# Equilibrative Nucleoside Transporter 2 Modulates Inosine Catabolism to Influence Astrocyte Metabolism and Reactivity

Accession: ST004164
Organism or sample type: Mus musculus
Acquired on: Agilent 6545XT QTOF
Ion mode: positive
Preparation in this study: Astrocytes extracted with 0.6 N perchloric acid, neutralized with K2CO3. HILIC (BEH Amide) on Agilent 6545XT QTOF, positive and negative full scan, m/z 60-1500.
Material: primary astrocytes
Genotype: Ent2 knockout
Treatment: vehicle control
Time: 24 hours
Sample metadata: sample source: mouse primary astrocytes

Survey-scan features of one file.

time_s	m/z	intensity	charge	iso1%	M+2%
297	560.077	4.5e2	-	-	-
298	338.805	5.6e2	-	-	-
298	153.138	5.5e2	-	-	-
298	139.095	3.4e2	-	-	-
298	354.778	5.0e2	-	-	-
298	266.865	3.6e2	-	-	-
298	123.055	3.1e2	-	-	-
299	282.839	6.2e2	-	-	-
299	162.899	5.4e2	-	-	-
299	322.831	4.6e2	-	-	-
299	82.914	5.7e2	-	-	-
299	202.179	5.3e2	-	-	-
301	386.025	1.2e3	-	-	-
301	322.259	8.6e2	-	-	-
301	423.981	5.2e2	-	-	-
301	426.047	1.5e3	-	-	-
301	468.094	1.5e3	-	-	-
301	408.008	5.1e2	-	-	-
301	437.302	4.9e2	-	-	-
301	445.963	4.0e2	-	-	-
301	427.377	3.7e2	-	-	-
302	159.168	1.1e3	-	-	-
302	370.052	7.4e2	-	-	-
302	157.169	3.2e2	-	-	-
302	465.332	2.8e2	-	-	-
302	111.044	3.0e2	-	-	-
302	119.088	2.9e2	-	-	-
302	288.288	2.7e2	-	-	-
303	515.154	1.2e3	-	-	-
303	210.196	3.7e2	-	-	-
304	225.131	5.8e2	-	-	-
304	213.207	3.5e2	-	-	-
304	200.094	5.9e2	-	-	-
305	128.070	3.0e2	-	-	-
305	204.226	5.1e2	-	-	-
305	153.091	3.7e2	-	-	-
305	103.086	3.1e2	-	-	-
306	333.195	5.5e2	-	-	-
306	705.979	4.9e2	-	-	-
306	139.075	4.3e2	-	-	-
306	127.075	3.4e2	-	-	-
306	121.040	2.4e2	-	-	-
306	375.098	1.2e3	-	-	-
306	167.107	5.9e2	-	-	-
306	320.218	3.9e2	-	-	-
307	630.069	1.5e3	1	20	-
307	668.025	1.1e3	-	-	-
307	683.999	8.1e2	-	-	-
307	138.055	7.4e2	-	-	-
307	652.050	3.8e2	-	-	-
307	101.060	3.4e2	-	-	-
307	130.050	2.2e2	-	-	-
307	123.055	1.1e3	-	-	-
307	122.081	5.4e2	-	-	-
307	466.131	5.3e2	-	-	-
307	99.044	4.3e2	-	-	-
307	686.095	4.3e2	-	-	-
307	137.096	3.8e2	-	-	-
307	182.081	3.4e2	-	-	-
307	152.070	3.2e2	-	-	-
307	123.116	3.0e2	-	-	-
308	78.985	5.4e2	-	-	-
308	702.069	4.8e2	-	-	-
308	463.317	4.5e2	-	-	-
308	446.134	4.3e2	-	-	-
308	156.077	3.7e2	-	-	-
308	402.098	3.6e2	-	-	-
308	100.076	3.3e2	-	-	-
308	144.065	3.1e2	-	-	-
308	186.075	6.0e2	-	-	-
308	104.071	4.7e2	-	-	-
308	121.101	4.6e2	-	-	-
309	212.842	7.7e2	-	-	-
309	196.868	7.0e2	-	-	-
309	91.054	4.5e2	-	-	-
309	99.081	1.2e3	-	-	-
309	86.060	7.1e2	-	-	-
310	111.080	5.7e2	-	-	-
311	73.085	9.6e2	-	-	-
311	109.076	4.8e2	-	-	-
311	144.927	9.9e2	-	-	-
311	156.149	6.4e2	-	-	-
311	282.839	5.1e2	-	-	-
311	153.091	4.0e2	-	-	-
311	75.092	3.5e2	-	-	-
311	140.126	3.1e2	-	-	-
311	157.169	3.1e2	-	-	-
311	127.075	2.8e2	-	-	-
311	354.778	2.4e2	-	-	-
312	81.070	6.0e2	-	-	-
312	138.066	5.4e2	-	-	-
312	103.955	5.0e2	-	-	-
312	429.239	4.3e2	-	-	-
312	162.899	3.9e2	-	-	-
312	94.930	3.6e2	-	-	-
312	125.071	3.6e2	-	-	-
313	58.065	1.2e3	-	-	-
313	298.813	4.4e2	-	-	-
313	322.831	2.7e2	-	-	-
314	400.954	4.9e2	-	-	-
314	347.024	4.7e2	-	-	-
314	213.207	3.7e2	-	-	-
314	324.059	3.3e2	-	-	-
314	264.039	3.1e2	-	-	-
314	112.051	1.4e3	-	-	-
314	384.979	6.7e2	-	-	-
314	113.060	4.6e2	-	-	-
315	511.095	1.2e3	-	-	-
315	325.043	7.0e2	-	-	-
315	490.224	6.9e2	-	-	-
315	129.102	3.4e2	-	-	-
315	527.069	1.3e3	-	-	-
315	375.098	1.1e3	-	-	-
315	137.097	2.7e2	-	-	-
316	180.088	5.2e2	-	-	-
316	304.161	4.4e2	-	-	-
316	483.016	3.7e2	-	-	-
316	234.025	1.6e3	-	-	-
316	194.033	1.3e3	-	-	-
316	672.068	1.0e3	-	-	-
316	656.094	9.6e2	-	-	-
316	98.000	8.5e2	-	-	-
316	184.073	7.7e2	-	-	-
316	87.055	7.4e2	-	-	-
316	269.944	4.5e2	-	-	-
316	251.997	4.4e2	-	-	-
316	174.896	3.4e2	-	-	-
316	425.362	2.5e2	-	-	-
317	227.125	4.8e2	-	-	-
317	710.024	3.2e2	-	-	-
317	564.082	1.1e3	-	-	-
317	298.096	8.3e2	-	-	-
317	446.135	6.5e2	-	-	-
317	170.033	5.5e2	-	-	-
317	548.108	5.4e2	-	-	-
317	318.176	4.0e2	-	-	-
317	253.970	3.7e2	-	-	-
317	182.081	3.1e2	-	-	-
318	101.060	4.3e2	-	-	-
318	291.926	4.2e2	-	-	-
318	79.054	4.0e2	-	-	-
318	180.904	3.4e2	-	-	-
318	100.076	3.3e2	-	-	-
318	210.196	3.0e2	-	-	-
318	196.878	4.8e2	-	-	-
318	212.851	3.8e2	-	-	-
318	359.124	3.2e2	-	-	-
319	77.038	5.1e2	-	-	-
319	109.064	4.0e2	-	-	-
319	107.086	3.8e2	-	-	-
319	155.069	3.0e2	-	-	-
319	140.126	2.4e2	-	-	-
319	176.875	1.2e3	-	-	-
319	201.102	6.1e2	-	-	-
319	144.927	5.8e2	-	-	-
319	128.126	5.1e2	-	-	-
320	160.901	1.5e3	-	-	-
320	324.059	1.5e3	-	-	-
320	447.067	1.2e3	-	-	-
320	362.015	7.4e2	-	-	-
320	70.066	7.0e2	-	-	-
320	346.040	7.0e2	-	-	-
320	152.070	3.3e2	-	-	-
321	357.122	1.4e3	1	21	-
321	112.051	1.3e3	-	-	-
321	97.028	1.0e3	-	-	-
321	393.017	4.5e2	-	-	-
321	430.973	3.9e2	-	-	-
321	402.097	3.8e2	-	-	-
321	405.008	3.7e2	-	-	-
321	349.053	1.4e3	-	-	-
321	408.991	1.3e3	-	-	-
321	446.948	6.5e2	-	-	-
321	697.100	5.0e2	-	-	-
321	90.110	3.4e2	-	-	-
322	424.965	1.0e3	-	-	-
322	115.076	3.9e2	-	-	-
322	182.117	3.6e2	-	-	-
322	112.076	3.2e2	-	-	-
322	462.921	3.1e2	-	-	-
322	130.142	9.2e2	-	-	-
322	199.143	3.7e2	-	-	-
323	122.097	4.2e2	-	-	-
323	108.080	3.5e2	-	-	-
323	158.128	3.0e2	-	-	-
323	116.071	8.8e2	-	-	-
323	59.061	5.2e2	-	-	-
323	121.064	2.8e2	-	-	-
324	116.107	9.3e2	-	-	-
324	156.042	8.5e2	-	-	-
324	169.086	4.6e2	-	-	-
324	142.948	4.5e2	-	-	-
324	123.055	4.2e2	-	-	-
324	139.051	4.0e2	-	-	-
325	174.896	1.2e3	-	-	-
325	158.921	7.9e2	-	-	-
325	294.854	5.8e2	-	-	-
325	278.880	5.0e2	-	-	-
326	200.094	4.5e2	-	-	-
326	454.815	4.5e2	-	-	-
